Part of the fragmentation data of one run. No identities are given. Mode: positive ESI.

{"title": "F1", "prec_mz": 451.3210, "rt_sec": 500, "peaks": [[135.1192, 25], [407.3366, 30], [433.3141, 41], [434.3181, 17], [437.3387, 26], [449.3016, 35], [451.3196, 999]]}

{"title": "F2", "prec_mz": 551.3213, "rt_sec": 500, "peaks": [[393.1883, 7], [421.1849, 34], [449.2556, 90], [450.2571, 37], [451.2713, 57], [452.2699, 20], [477.2483, 102], [478.2518, 22], [479.2506, 9], [493.2448, 14], [495.2608, 38], [496.2662, 16], [519.3110, 9], [549.3060, 63], [549.3778, 8], [551.3214, 999]]}

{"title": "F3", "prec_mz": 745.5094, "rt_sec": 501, "peaks": [[743.4880, 6], [745.5090, 999]]}

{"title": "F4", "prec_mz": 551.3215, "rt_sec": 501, "peaks": [[377.2012, 5], [393.1902, 11], [421.1891, 14], [449.2529, 94], [450.2579, 21], [451.2694, 57], [452.2699, 15], [477.2464, 107], [478.2482, 35], [479.2536, 7], [493.2457, 9], [494.2507, 8], [495.2553, 30], [496.2663, 9], [519.3069, 31], [548.3688, 6], [549.3065, 50], [551.3209, 999]]}

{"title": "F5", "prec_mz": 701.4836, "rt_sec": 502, "peaks": [[419.2252, 7], [699.3827, 8], [701.4837, 999]]}

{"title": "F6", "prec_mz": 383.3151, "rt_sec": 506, "peaks": [[129.0503, 33], [303.3079, 34], [381.3348, 107], [383.3139, 999]]}

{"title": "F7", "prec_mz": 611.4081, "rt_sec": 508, "peaks": [[317.1777, 34], [609.3395, 414], [609.8413, 25], [611.4064, 999]]}

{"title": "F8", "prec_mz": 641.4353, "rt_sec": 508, "peaks": [[305.1620, 7], [325.2002, 15], [337.1058, 10], [638.4624, 6], [639.4030, 12], [639.4355, 14], [641.4356, 999]]}

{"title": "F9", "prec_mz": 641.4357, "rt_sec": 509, "peaks": [[305.1606, 8], [325.2002, 7], [337.1100, 9], [449.2531, 9], [530.3687, 5], [638.4410, 7], [639.3088, 6], [639.3880, 8], [639.4457, 10], [641.4352, 999]]}

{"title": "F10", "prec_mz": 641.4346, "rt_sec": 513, "peaks": [[640.4215, 12], [640.9379, 5], [641.4352, 999]]}

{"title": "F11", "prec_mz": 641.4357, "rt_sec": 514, "peaks": [[337.1085, 10], [639.3231, 5], [641.4353, 999]]}

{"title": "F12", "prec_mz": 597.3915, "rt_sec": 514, "peaks": [[261.1322, 31], [574.3849, 111], [574.8898, 29], [594.8882, 22], [595.4164, 51], [597.3904, 999]]}

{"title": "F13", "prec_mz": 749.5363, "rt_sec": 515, "peaks": [[125.1020, 35], [746.5057, 36], [747.5201, 101], [749.5405, 999]]}

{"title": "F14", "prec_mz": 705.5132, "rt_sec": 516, "peaks": [[365.1360, 104], [366.1385, 50], [540.4666, 20], [542.4427, 38], [702.4664, 16], [703.4927, 64], [705.5143, 999]]}

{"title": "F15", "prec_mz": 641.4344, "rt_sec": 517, "peaks": [[303.1812, 11], [305.1587, 14], [317.1699, 10], [325.1975, 12], [337.1061, 30], [389.2546, 11], [453.3340, 10], [638.4333, 19], [639.3221, 41], [639.3864, 20], [639.4476, 22], [641.4349, 999]]}

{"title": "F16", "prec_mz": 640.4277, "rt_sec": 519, "peaks": [[115.0749, 10], [325.1976, 12], [337.1072, 15], [590.3730, 11], [637.4348, 10], [638.4336, 16], [638.9044, 8], [640.4279, 999]]}

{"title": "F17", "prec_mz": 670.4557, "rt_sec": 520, "peaks": [[153.0928, 11], [311.2999, 8], [485.3551, 9], [667.3818, 21], [667.4474, 19], [667.5173, 42], [667.8948, 11], [668.3076, 9], [668.3812, 9], [668.4593, 21], [668.5176, 26], [670.4551, 999]]}

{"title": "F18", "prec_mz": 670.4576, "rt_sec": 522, "peaks": [[311.2991, 5], [667.3960, 14], [667.5089, 12], [667.8843, 8], [668.4169, 8], [668.5124, 6], [670.4576, 999]]}

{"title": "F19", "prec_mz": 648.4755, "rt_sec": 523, "peaks": [[87.0464, 48], [108.0877, 146], [115.0757, 100], [117.0920, 136], [137.1107, 32], [157.1235, 118], [175.1344, 189], [337.1064, 999], [338.1118, 128], [645.3868, 49], [645.4738, 82], [645.8806, 31], [646.3833, 53]]}

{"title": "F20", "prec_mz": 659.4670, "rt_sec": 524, "peaks": [[81.0341, 153], [87.0479, 79], [99.0823, 80], [115.0778, 158], [117.0933, 999], [157.1049, 201], [175.1343, 616], [186.1274, 153], [233.1745, 330], [255.1562, 161], [305.1599, 151], [313.2003, 344], [331.2103, 245], [332.2127, 97], [337.1081, 76], [371.2427, 88], [389.2548, 714], [390.2635, 189], [429.2897, 169], [447.2945, 914], [448.2964, 166], [487.3331, 150], [503.3139, 76], [505.3368, 460], [506.3421, 126], [561.3686, 171], [563.3785, 317], [564.3779, 101], [603.4008, 80], [619.4033, 88], [621.4298, 287], [622.4224, 233], [626.4106, 97], [657.4334, 164], [657.4956, 360]]}

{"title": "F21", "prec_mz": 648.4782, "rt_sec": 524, "peaks": [[99.0818, 111], [108.0872, 153], [115.0778, 91], [117.0920, 200], [137.1097, 92], [157.1249, 172], [175.1357, 175], [176.1421, 45], [233.1746, 125], [337.1087, 999], [338.1112, 226], [425.3069, 58], [645.4221, 121], [645.4824, 152], [645.8783, 55], [646.4334, 64], [648.4751, 54]]}

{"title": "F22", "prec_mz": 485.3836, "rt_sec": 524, "peaks": [[90.9793, 50], [483.3466, 110], [485.3834, 999]]}

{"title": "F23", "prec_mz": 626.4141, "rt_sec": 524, "peaks": [[331.9556, 20], [394.9771, 20], [416.9780, 25], [456.9907, 23], [477.9962, 22], [478.9971, 52], [540.0125, 24], [541.0128, 100], [542.0130, 24], [559.0209, 35], [603.4056, 35], [603.9091, 33], [622.0338, 32], [623.0344, 999], [623.3627, 22], [624.0357, 281], [626.4139, 629]]}

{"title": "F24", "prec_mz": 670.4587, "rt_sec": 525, "peaks": [[407.2071, 28], [408.2114, 8], [670.4579, 999]]}

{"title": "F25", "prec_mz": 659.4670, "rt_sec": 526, "peaks": [[81.0338, 159], [99.0827, 147], [115.0783, 132], [117.0923, 997], [118.0971, 89], [157.1057, 100], [157.1192, 120], [175.1344, 626], [186.1252, 96], [197.1175, 103], [233.1763, 345], [255.1587, 221], [313.2005, 347], [314.2079, 89], [331.2132, 362], [371.2438, 266], [389.2545, 999], [390.2547, 104], [429.2885, 158], [445.2821, 130], [447.2942, 776], [448.2979, 219], [487.3286, 183], [505.3359, 773], [506.3431, 122], [545.3664, 149], [561.3592, 181], [563.3798, 747], [564.3828, 156], [603.4084, 122], [619.4047, 131], [621.4230, 428], [622.4325, 156], [657.3163, 93], [657.4897, 335]]}

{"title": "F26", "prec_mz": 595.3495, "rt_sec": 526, "peaks": [[261.0354, 69], [443.3423, 46], [481.2018, 57], [493.2353, 41], [493.2815, 39], [537.2757, 243], [538.2670, 65], [539.2834, 145], [541.2962, 38], [593.3333, 999], [593.4485, 49], [595.3484, 899]]}

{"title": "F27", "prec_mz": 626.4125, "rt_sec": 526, "peaks": [[478.9948, 27], [540.0077, 22], [541.0094, 73], [559.0237, 26], [603.4128, 33], [603.9218, 20], [622.0297, 37], [623.0341, 999], [623.3571, 23], [624.0383, 216], [626.4144, 366]]}

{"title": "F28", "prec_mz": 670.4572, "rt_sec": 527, "peaks": [[407.2061, 31], [617.3091, 6], [667.4033, 6], [670.4575, 999]]}

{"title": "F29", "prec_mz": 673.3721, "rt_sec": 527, "peaks": [[407.2075, 58], [669.9503, 53], [670.4573, 999], [670.9595, 830], [671.4606, 377], [673.3716, 109]]}

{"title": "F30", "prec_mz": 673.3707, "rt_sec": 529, "peaks": [[669.4517, 38], [669.9510, 407], [670.4557, 999], [670.9580, 647], [671.4604, 291]]}

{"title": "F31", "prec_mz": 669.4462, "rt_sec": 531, "peaks": [[115.0775, 6], [365.1364, 8], [459.3287, 18], [619.4080, 10], [666.4162, 7], [666.4860, 12], [666.7479, 8], [666.9434, 8], [667.0809, 18], [667.4140, 28], [667.5026, 18], [669.4468, 999]]}

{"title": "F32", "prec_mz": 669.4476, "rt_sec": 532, "peaks": [[197.0100, 12], [215.0182, 9], [387.2444, 13], [533.3793, 8], [619.4033, 8], [652.0590, 9], [666.4557, 17], [666.5257, 10], [666.7415, 14], [666.9407, 11], [667.0782, 12], [667.4261, 23], [667.5121, 15], [669.4463, 999]]}

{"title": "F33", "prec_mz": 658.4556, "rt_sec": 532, "peaks": [[97.0687, 73], [101.0979, 64], [115.0769, 842], [116.0785, 78], [117.0923, 89], [175.1318, 90], [184.8921, 74], [289.1957, 65], [305.1579, 81], [311.1853, 151], [329.1938, 102], [330.1920, 78], [369.2264, 87], [387.2388, 251], [388.2561, 66], [389.2455, 67], [445.2799, 229], [485.3101, 73], [501.3076, 82], [503.3230, 131], [561.3599, 60], [632.4322, 107], [655.4298, 999], [655.9351, 712], [656.4350, 318], [656.9352, 158]]}

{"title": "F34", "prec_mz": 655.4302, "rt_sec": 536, "peaks": [[184.8886, 9], [337.1047, 69], [338.1078, 57], [339.1101, 9], [503.3219, 13], [632.4333, 103], [632.9287, 43], [633.4348, 15], [633.9266, 10], [652.4313, 28], [652.9274, 10], [653.4476, 28], [655.4313, 999]]}

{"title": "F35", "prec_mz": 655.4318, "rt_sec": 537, "peaks": [[337.1068, 27], [338.1104, 64], [339.1083, 17], [603.4203, 18], [632.3735, 11], [632.4310, 49], [632.9365, 34], [633.4340, 20], [652.4449, 18], [652.5238, 11], [652.7476, 9], [652.9241, 15], [653.4392, 23], [653.9254, 10], [655.4306, 999]]}

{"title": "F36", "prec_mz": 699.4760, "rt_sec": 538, "peaks": [[698.4682, 32], [698.9688, 29], [699.4750, 999], [699.8780, 7]]}

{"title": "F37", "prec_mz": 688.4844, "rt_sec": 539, "peaks": [[81.0340, 156], [99.0815, 159], [115.0770, 325], [117.0929, 976], [157.1049, 246], [157.1220, 202], [175.1341, 695], [186.1252, 287], [233.1772, 360], [255.1578, 108], [313.2000, 539], [314.2032, 99], [331.2096, 318], [371.2425, 203], [387.2332, 120], [389.2523, 903], [390.2559, 230], [429.2819, 197], [445.2783, 261], [447.2938, 999], [448.2979, 187], [487.3224, 178], [505.3336, 867], [506.3317, 235], [545.3620, 100], [561.3615, 113], [563.3766, 587], [564.3785, 242], [603.4067, 92], [619.4025, 125], [621.4176, 652], [622.4186, 291], [677.4362, 93], [679.4606, 627], [680.4634, 239], [681.4728, 107]]}

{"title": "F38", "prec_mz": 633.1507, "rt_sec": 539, "peaks": [[223.0632, 24], [225.0567, 17], [267.0100, 10], [285.0079, 11], [286.0139, 21], [287.0058, 19], [299.0558, 13], [300.0651, 10], [333.2095, 15], [337.1072, 10], [343.0194, 10], [355.0688, 27], [357.0718, 38], [371.1039, 9], [372.1012, 10], [629.4401, 13], [630.4037, 20], [630.4872, 16], [630.9116, 10], [631.4202, 25], [633.1495, 999]]}

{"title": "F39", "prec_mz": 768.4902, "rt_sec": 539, "peaks": [[133.0875, 27], [184.0684, 16], [337.1072, 37], [699.4880, 18], [699.9816, 21], [765.4667, 18], [765.5250, 31], [766.4971, 25], [768.4907, 999]]}

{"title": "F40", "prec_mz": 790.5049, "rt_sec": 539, "peaks": [[87.0447, 16], [337.1163, 28], [365.1363, 25], [787.5828, 19], [788.0199, 21], [788.5640, 23], [790.5042, 999]]}

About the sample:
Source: Homo sapiens
Acquired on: maXis
Clinical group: pregnant
Material: rectal swab
Treatment: before probiotic supplement
Method: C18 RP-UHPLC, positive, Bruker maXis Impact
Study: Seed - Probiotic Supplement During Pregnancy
